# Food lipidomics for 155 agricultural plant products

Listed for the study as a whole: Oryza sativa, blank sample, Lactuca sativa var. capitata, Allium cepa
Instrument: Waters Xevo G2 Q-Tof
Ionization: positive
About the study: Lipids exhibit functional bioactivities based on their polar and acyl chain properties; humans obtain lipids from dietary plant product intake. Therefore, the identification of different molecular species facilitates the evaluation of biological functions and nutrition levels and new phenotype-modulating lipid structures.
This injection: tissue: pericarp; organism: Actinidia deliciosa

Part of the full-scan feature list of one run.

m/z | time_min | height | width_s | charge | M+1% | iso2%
1053.774 | 6.24 | 2.9e2 | 8 | - | - | -
1075.804 | 6.26 | 9.8e2 | 7 | - | - | -
1074.809 | 6.26 | 7.3e2 | 6 | - | - | -
170.140 | 6.26 | 3.9e2 | 8 | - | - | -
882.690 | 6.26 | 3.3e2 | 8 | - | - | -
842.663 | 6.27 | 8.6e2 | 5 | 1 | 37 | -
554.429 | 6.27 | 6.4e2 | 6 | - | - | -
427.305 | 6.27 | 5.8e2 | 8 | - | - | -
928.752 | 6.27 | 3.4e2 | 7 | - | - | -
715.505 | 6.27 | 3.1e2 | 14 | - | - | -
782.569 | 6.29 | 3.2e2 | 20 | - | - | -
710.469 | 6.31 | 6.1e2 | 4 | - | - | -
188.953 | 6.31 | 5.3e2 | 3 | - | - | -
724.622 | 6.31 | 5.0e2 | 4 | - | - | -
427.370 | 6.31 | 3.9e2 | 7 | - | - | -
836.714 | 6.31 | 3.5e2 | 6 | - | - | -
785.601 | 6.31 | 2.9e2 | 10 | - | - | -
409.387 | 6.32 | 3.1e2 | 6 | - | - | -
554.456 | 6.33 | 3.9e2 | 7 | - | - | -
1462.957 | 6.33 | 3.3e2 | 4 | - | - | -
874.588 | 6.34 | 7.7e2 | 5 | - | - | -
725.624 | 6.34 | 5.7e2 | 6 | - | - | -
215.017 | 6.36 | 4.3e2 | 4 | - | - | -
713.674 | 6.36 | 4.1e2 | 3 | - | - | -
745.593 | 6.36 | 4.1e2 | 6 | - | - | -
1032.791 | 6.36 | 3.5e2 | 3 | - | - | -
885.725 | 6.36 | 5.6e2 | 3 | - | - | -
782.558 | 6.36 | 3.5e2 | 6 | - | - | -
397.383 | 6.37 | 7.6e2 | 4 | - | - | -
1460.963 | 6.37 | 4.5e2 | 3 | - | - | -
727.557 | 6.37 | 4.1e2 | 4 | - | - | -
712.675 | 6.37 | 3.9e2 | 4 | - | - | -
801.678 | 6.37 | 3.5e2 | 4 | - | - | -
884.737 | 6.38 | 6.2e2 | 3 | - | - | -
139.123 | 6.38 | 4.4e2 | 7 | - | - | -
847.739 | 6.38 | 3.9e2 | 4 | - | - | -
650.640 | 6.38 | 2.8e2 | 5 | - | - | -
147.932 | 6.39 | 9.8e2 | 23 | - | - | -
190.958 | 6.39 | 5.4e2 | 8 | - | - | -
886.743 | 6.39 | 3.5e2 | 3 | - | - | -
